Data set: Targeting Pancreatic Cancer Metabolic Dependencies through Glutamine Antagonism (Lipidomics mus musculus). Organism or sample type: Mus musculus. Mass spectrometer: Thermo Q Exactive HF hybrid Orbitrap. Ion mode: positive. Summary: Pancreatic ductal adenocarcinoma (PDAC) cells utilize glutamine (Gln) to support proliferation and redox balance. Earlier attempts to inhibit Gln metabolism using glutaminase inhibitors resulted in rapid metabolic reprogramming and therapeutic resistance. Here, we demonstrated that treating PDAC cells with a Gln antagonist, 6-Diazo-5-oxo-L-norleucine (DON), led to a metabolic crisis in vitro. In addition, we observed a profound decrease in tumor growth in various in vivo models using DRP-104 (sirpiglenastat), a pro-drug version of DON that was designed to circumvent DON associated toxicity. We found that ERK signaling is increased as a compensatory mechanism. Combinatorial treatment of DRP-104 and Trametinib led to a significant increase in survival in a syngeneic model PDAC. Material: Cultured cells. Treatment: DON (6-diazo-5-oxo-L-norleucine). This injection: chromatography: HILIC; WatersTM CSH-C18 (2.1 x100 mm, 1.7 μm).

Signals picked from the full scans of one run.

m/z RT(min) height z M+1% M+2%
427.0956 19.23 1.8e4 - - -
405.0501 19.23 1.3e4 - - -
375.0066 19.28 6.3e4 - - -
378.9417 19.28 2.0e4 - - -
360.9910 19.28 1.7e4 - - -
356.9749 19.28 1.5e4 - - -
415.9467 19.28 1.5e4 - - -
403.8805 19.28 1.3e4 - - -
436.9833 19.28 1.3e4 - - -
356.8969 19.30 7.3e4 - - -
436.8772 19.30 5.6e4 - - -
370.9125 19.30 5.4e4 - - -
446.8973 19.30 4.1e4 - - -
446.8635 19.30 3.6e4 - - -
375.8102 19.30 2.7e4 - - -
404.8511 19.30 2.2e4 - - -
389.8644 19.30 2.0e4 - - -
379.0142 19.30 1.7e4 - - -
375.8485 19.30 1.5e4 - - -
487.8395 19.30 1.3e4 - - -
448.8918 19.32 1.9e5 1 13 -
551.8036 19.32 1.1e5 1 13 29
395.8163 19.32 1.0e5 - - -
434.8761 19.32 1.0e5 - - -
565.8192 19.32 9.9e4 1 16 29
420.8605 19.32 8.6e4 - - -
450.8346 19.32 7.1e4 - - -
436.8190 19.32 6.3e4 1 16 -
537.7880 19.32 6.1e4 - - -
579.8349 19.32 5.3e4 1 14 -
403.8416 19.32 4.9e4 - - -
377.8424 19.32 4.7e4 - - -
432.8482 19.32 4.6e4 - - -
391.8580 19.32 4.4e4 1 39 -
410.8405 19.32 3.5e4 - - -
523.7725 19.32 3.3e4 - - -
594.7856 19.32 3.2e4 1 32 -
364.8347 19.32 3.1e4 - - -
549.8088 19.32 3.0e4 1 33 -
505.7727 19.32 2.9e4 - - -
476.7429 19.32 2.8e4 1 42 -
563.8243 19.32 2.6e4 - - -
518.7902 19.32 2.6e4 - - -
582.7857 19.32 2.4e4 - - -
396.8248 19.32 2.3e4 - - -
516.8428 19.32 2.2e4 - - -
390.8242 19.32 2.2e4 - - -
433.8427 19.32 2.1e4 - - -
388.9494 19.32 2.1e4 - - -
437.8637 19.32 2.1e4 - - -
553.7678 19.32 2.1e4 - - -
539.7887 19.32 2.0e4 - - -
363.0045 19.32 1.9e4 - - -
502.8270 19.32 1.9e4 - - -
564.7591 19.32 1.8e4 - - -
364.9984 19.32 1.8e4 - - -
473.8245 19.32 1.7e4 - - -
519.7884 19.32 1.7e4 - - -
578.7748 19.32 1.6e4 - - -
363.9539 19.32 1.6e4 - - -
422.8243 19.32 1.5e4 - - -
577.8404 19.32 1.5e4 - - -
404.8167 19.32 1.5e4 - - -
452.8499 19.32 1.5e4 - - -
509.7203 19.32 1.5e4 - - -
530.8585 19.32 1.4e4 - - -
624.8329 19.32 1.4e4 - - -
374.9338 19.32 1.3e4 - - -
610.6896 19.32 1.3e4 - - -
434.8240 19.32 1.3e4 - - -
536.8019 19.32 1.3e4 - - -
481.8897 19.32 1.3e4 - - -
354.9016 19.32 1.3e4 - - -
522.7652 19.32 1.3e4 - - -
509.7935 19.32 1.3e4 - - -
506.7696 19.34 1.7e5 1 17 35
437.0557 19.34 1.6e5 1 17 10
377.8055 19.34 1.3e5 1 7 30
358.8439 19.34 1.3e5 - - -
408.8453 19.34 1.1e5 - - -
409.8319 19.34 1.1e5 1 7 26
478.7381 19.34 9.8e4 1 15 29
451.0713 19.34 9.6e4 1 18 14
520.7852 19.34 9.0e4 1 16 39
448.8555 19.34 8.8e4 1 14 40
394.8296 19.34 8.1e4 - - -
434.8398 19.34 7.7e4 1 16 46
378.8497 19.34 6.6e4 - - -
464.9228 19.34 6.2e4 - - -
401.8659 19.34 6.1e4 - - -
492.9177 19.34 6.0e4 1 16 48
506.9336 19.34 6.0e4 - - -
566.7542 19.34 5.7e4 1 16 49
565.7827 19.34 5.7e4 - - -
580.7699 19.34 5.6e4 1 21 53
551.7672 19.34 5.5e4 - - -
381.8006 19.34 5.2e4 - - -
462.8709 19.34 5.2e4 - - -
389.8259 19.34 5.2e4 - - -
450.9069 19.34 5.1e4 - - -
374.9701 19.34 4.9e4 - - -
359.9828 19.34 4.8e4 - - -
392.9934 19.34 4.8e4 1 14 -
373.9986 19.34 4.7e4 - - -
478.9023 19.34 4.7e4 - - -
490.7586 19.34 4.6e4 - - -
363.7897 19.34 4.6e4 - - -
504.7743 19.34 4.6e4 - - -
391.9852 19.34 4.4e4 - - -
550.9963 19.34 4.4e4 - - -
406.8810 19.34 4.3e4 - - -
406.0011 19.34 4.3e4 - - -
364.9619 19.34 4.2e4 - - -
391.0501 19.34 3.7e4 - - -
423.0400 19.34 3.7e4 - - -
420.8240 19.34 3.6e4 - - -
536.9806 19.34 3.6e4 - - -
579.7986 19.34 3.6e4 1 27 42
550.8320 19.34 3.5e4 - - -
596.8014 19.34 3.4e4 - - -
534.8009 19.34 3.3e4 - - -
552.7386 19.34 3.3e4 1 31 36
422.8032 19.34 3.3e4 1 35 -
565.0119 19.34 2.9e4 - - -
491.7570 19.34 2.9e4 - - -
478.9386 19.34 2.9e4 - - -
350.8194 19.34 2.8e4 - - -
464.8868 19.34 2.8e4 - - -
378.9778 19.34 2.7e4 - - -
454.8298 19.34 2.7e4 - - -
610.8172 19.34 2.7e4 - - -
508.9341 19.34 2.6e4 - - -
359.8420 19.34 2.6e4 - - -
350.9830 19.34 2.5e4 - - -
564.8475 19.34 2.5e4 - - -
464.7224 19.34 2.4e4 - - -
440.8143 19.34 2.3e4 - - -
480.9025 19.34 2.3e4 - - -
595.8297 19.34 2.3e4 - - -
523.7359 19.34 2.3e4 - - -
465.0871 19.34 2.3e4 - - -
380.8138 19.34 2.2e4 - - -
397.8162 19.34 2.2e4 - - -
509.7570 19.34 2.2e4 - - -
506.9700 19.34 2.2e4 - - -
510.7653 19.34 2.1e4 - - -
581.8139 19.34 2.0e4 - - -
392.8223 19.34 2.0e4 - - -
496.7490 19.34 2.0e4 - - -
535.7930 19.34 2.0e4 - - -
392.0216 19.34 1.8e4 - - -
440.8056 19.34 1.8e4 - - -
363.8266 19.34 1.8e4 - - -
536.8162 19.34 1.8e4 - - -
377.8528 19.34 1.8e4 - - -
492.9540 19.34 1.8e4 - - -
361.9383 19.34 1.8e4 - - -
350.9464 19.34 1.8e4 - - -
490.9226 19.34 1.7e4 - - -
547.7961 19.34 1.7e4 - - -
495.9058 19.34 1.7e4 - - -
377.0206 19.34 1.7e4 - - -
539.7519 19.34 1.7e4 - - -
459.8087 19.34 1.6e4 - - -
624.7054 19.34 1.6e4 - - -
392.9575 19.34 1.6e4 - - -
436.8553 19.34 1.6e4 - - -
470.8126 19.34 1.5e4 - - -
438.8347 19.34 1.5e4 - - -
495.7408 19.34 1.5e4 - - -
534.9650 19.34 1.5e4 - - -
509.9210 19.34 1.5e4 - - -
508.7491 19.34 1.5e4 - - -
412.8405 19.34 1.5e4 - - -
652.7002 19.34 1.5e4 - - -
405.0659 19.34 1.4e4 - - -
522.9649 19.34 1.4e4 - - -
609.6811 19.34 1.4e4 - - -
466.8869 19.34 1.4e4 - - -
578.8627 19.34 1.4e4 - - -
414.9750 19.34 1.4e4 - - -
494.7334 19.34 1.4e4 - - -
400.9592 19.34 1.4e4 - - -
582.7498 19.34 1.3e4 - - -
362.9827 19.34 1.3e4 - - -
593.8505 19.34 1.3e4 - - -
549.7722 19.34 1.3e4 - - -
398.8252 19.34 1.3e4 - - -
666.7158 19.34 1.3e4 - - -
376.8544 19.34 1.3e4 - - -
378.0060 19.34 1.2e4 - - -
383.8005 19.34 1.2e4 - - -
434.2106 19.36 9.4e4 1 16 -
351.1466 19.36 9.1e4 1 14 22
422.8611 19.36 7.8e4 - - -
423.8476 19.36 6.9e4 1 33 23
537.7515 19.36 3.7e4 - - -
520.9493 19.36 3.6e4 - - -
418.8324 19.36 3.4e4 - - -
380.8501 19.36 3.1e4 - - -
435.2956 19.36 2.7e4 - - -
450.8709 19.36 2.6e4 - - -
447.8584 19.36 2.4e4 1 47 51
464.8721 19.36 2.3e4 - - -
567.7834 19.36 2.2e4 - - -
476.8865 19.36 2.1e4 - - -
377.9696 19.36 1.9e4 - - -
460.8783 19.36 1.9e4 - - -
533.7805 19.36 1.8e4 - - -
405.8475 19.36 1.8e4 - - -
468.8458 19.36 1.8e4 - - -
596.7653 19.36 1.7e4 - - -
623.8615 19.36 1.6e4 - - -
609.8457 19.36 1.6e4 - - -
368.8296 19.36 1.6e4 - - -
450.0635 19.36 1.5e4 - - -
421.0246 19.36 1.5e4 - - -
383.8894 19.36 1.4e4 - - -
512.7649 19.36 1.4e4 - - -
406.8385 19.36 1.4e4 - - -
399.8706 19.36 1.3e4 - - -
426.7900 19.36 1.3e4 - - -
498.8439 19.36 1.3e4 - - -
593.8141 19.36 1.2e4 - - -
419.8526 19.39 1.4e5 - - -
407.8372 19.39 9.0e4 - - -
421.8530 19.39 5.6e4 - - -
464.8503 19.39 5.4e4 - - -
364.9255 19.39 3.8e4 - - -
420.8967 19.39 3.6e4 - - -
417.8573 19.39 2.5e4 - - -
404.8402 19.39 2.4e4 - - -
581.8353 19.39 1.7e4 - - -
596.7863 19.39 1.6e4 - - -
608.8015 19.39 1.4e4 - - -
524.7815 19.39 1.4e4 - - -
421.8634 19.39 1.4e4 - - -
445.1207 19.39 1.3e4 - - -
375.9542 19.39 1.3e4 - - -
462.9073 19.41 1.8e5 1 14 28
407.0091 19.41 1.6e5 - - -
450.8925 19.41 8.3e4 - - -
388.9857 19.41 8.0e4 1 14 -
478.2653 19.41 4.9e4 1 23 -
460.9120 19.41 3.5e4 - - -
406.9726 19.41 2.5e4 - - -
447.8945 19.41 2.4e4 - - -
452.8868 19.41 2.4e4 - - -
405.0136 19.41 1.7e4 - - -
466.9027 19.41 1.6e4 - - -
365.9701 19.41 1.5e4 - - -
438.8712 19.41 1.3e4 - - -
418.8562 19.41 1.3e4 - - -
513.8435 19.41 1.3e4 - - -
407.0454 19.43 9.9e4 - - -
389.0222 19.43 7.2e4 - - -
393.0296 19.43 4.1e4 - - -
448.9281 19.43 3.4e4 - - -
462.9436 19.43 3.1e4 - - -
461.9102 19.43 2.1e4 - - -
434.9126 19.43 1.3e4 - - -
436.3424 19.45 5.4e4 1 28 -
464.3741 19.45 4.2e4 1 30 -
392.2882 19.45 1.3e4 - - -
513.8432 19.59 2.2e4 - - -
509.8844 19.61 1.6e4 - - -
495.8322 19.63 2.1e4 - - -
507.8527 19.63 1.6e4 - - -
361.2697 19.65 1.9e5 1 18 -
375.2854 19.65 1.7e5 - - -
357.2748 19.65 1.6e5 - - -
359.2541 19.65 1.6e5 - - -
373.2698 19.65 1.5e5 - - -
363.2853 19.65 1.4e5 - - -
387.2854 19.65 1.3e5 - - -
359.2904 19.65 1.3e5 - - -
371.2905 19.65 1.2e5 - - -
509.8479 19.65 1.1e5 1 13 -
355.2592 19.65 1.1e5 - - -
360.2745 19.65 1.1e5 - - -
356.2432 19.65 1.1e5 - - -
358.2701 19.65 1.1e5 - - -
385.2699 19.65 1.0e5 - - -
378.2851 19.65 1.0e5 - - -
401.3011 19.65 1.0e5 - - -
389.3010 19.65 1.0e5 - - -
362.2901 19.65 1.0e5 - - -
351.2855 19.65 9.8e4 - - -
372.2857 19.65 9.8e4 - - -
369.2749 19.65 9.7e4 - - -
377.3010 19.65 9.4e4 - - -
358.2589 19.65 9.2e4 - - -
370.2701 19.65 9.2e4 - - -
357.2385 19.65 9.2e4 - - -
399.2855 19.65 8.9e4 1 22 -
356.2543 19.65 8.8e4 - - -
374.2904 19.65 8.8e4 - - -
364.2694 19.65 8.7e4 - - -
371.2542 19.65 8.6e4 - - -
360.2856 19.65 8.6e4 - - -
417.2962 19.65 8.4e4 - - -
403.3167 19.65 8.3e4 - - -
362.2538 19.65 8.2e4 - - -
393.2959 19.65 8.1e4 - - -
352.2695 19.65 8.1e4 - - -
405.2960 19.65 8.1e4 - - -
374.3013 19.65 8.0e4 - - -
431.3118 19.65 8.0e4 - - -
413.3013 19.65 7.9e4 - - -
403.2805 19.65 7.9e4 - - -
391.3167 19.65 7.9e4 - - -
366.2850 19.65 7.9e4 - - -
384.2858 19.65 7.8e4 - - -
383.2904 19.65 7.7e4 - - -
402.2964 19.65 7.7e4 - - -
353.2437 19.65 7.7e4 1 29 -
392.3007 19.65 7.6e4 - - -
389.2647 19.65 7.6e4 - - -
372.2747 19.65 7.5e4 1 35 -
373.3061 19.65 7.4e4 - - -
379.2803 19.65 7.3e4 - - -
388.2807 19.65 7.3e4 - - -
376.2695 19.65 7.3e4 - - -
415.3168 19.65 7.1e4 - - -
370.2590 19.65 7.1e4 - - -
390.2851 19.65 7.1e4 - - -
356.2908 19.65 6.9e4 - - -
397.2699 19.65 6.9e4 - - -
404.3008 19.65 6.9e4 - - -
374.2539 19.65 6.8e4 - - -
375.2491 19.65 6.7e4 - - -
414.2966 19.65 6.7e4 - - -
361.3060 19.65 6.6e4 - - -
400.2807 19.65 6.6e4 - - -
382.2701 19.65 6.5e4 - - -
374.2651 19.65 6.5e4 - - -
388.3168 19.65 6.5e4 - - -
360.2382 19.65 6.5e4 - - -
377.2647 19.65 6.5e4 - - -
383.2542 19.65 6.5e4 - - -
400.3171 19.65 6.5e4 - - -
365.3010 19.65 6.4e4 - - -
386.2903 19.65 6.4e4 1 42 -
354.2759 19.65 6.4e4 - - -
385.3062 19.65 6.3e4 - - -
427.3170 19.65 6.2e4 - - -
415.2805 19.65 6.2e4 - - -
386.3013 19.65 6.2e4 - - -
448.3273 19.65 6.1e4 - - -
376.2807 19.65 6.1e4 - - -
428.3122 19.65 6.1e4 - - -
398.3014 19.65 6.1e4 - - -
390.2963 19.65 6.0e4 - - -
386.2650 19.65 6.0e4 - - -
417.3326 19.65 5.9e4 - - -
388.2696 19.65 5.9e4 - - -
429.3326 19.65 5.9e4 - - -
363.2489 19.65 5.8e4 - - -
360.2494 19.65 5.8e4 - - -
407.3118 19.65 5.7e4 - - -
401.2648 19.65 5.7e4 - - -
376.3057 19.65 5.7e4 - - -
412.2808 19.65 5.7e4 - - -
372.2494 19.65 5.7e4 - - -
416.3121 19.65 5.6e4 - - -
442.3278 19.65 5.6e4 - - -
445.3275 19.65 5.6e4 - - -
402.2853 19.65 5.6e4 - - -
429.2963 19.65 5.5e4 - - -
356.2796 19.65 5.5e4 - - -
362.2646 19.65 5.4e4 - - -
406.3165 19.65 5.3e4 - - -
404.3120 19.65 5.3e4 - - -
380.3007 19.65 5.3e4 - - -
388.3058 19.65 5.3e4 - - -
459.3431 19.65 5.2e4 - - -
369.2386 19.65 5.2e4 - - -
365.2647 19.65 5.2e4 - - -
362.3013 19.65 5.2e4 - - -
367.2592 19.65 5.2e4 - - -
420.2958 19.65 5.1e4 - - -
354.2391 19.65 5.0e4 - - -
414.2854 19.65 4.9e4 - - -
396.2859 19.65 4.9e4 - - -
387.2491 19.65 4.9e4 - - -
397.3060 19.65 4.8e4 - - -
392.2644 19.65 4.8e4 - - -
458.3224 19.65 4.8e4 - - -
443.3121 19.65 4.8e4 - - -
358.3064 19.65 4.7e4 - - -
399.3218 19.65 4.7e4 - - -
434.3115 19.65 4.7e4 - - -
457.3274 19.65 4.7e4 - - -
416.3009 19.65 4.6e4 - - -
400.2697 19.65 4.6e4 - - -
372.2383 19.65 4.6e4 - - -
350.2539 19.65 4.6e4 - - -
368.2545 19.65 4.6e4 - - -
473.3224 19.65 4.6e4 - - -
441.2963 19.65 4.6e4 - - -
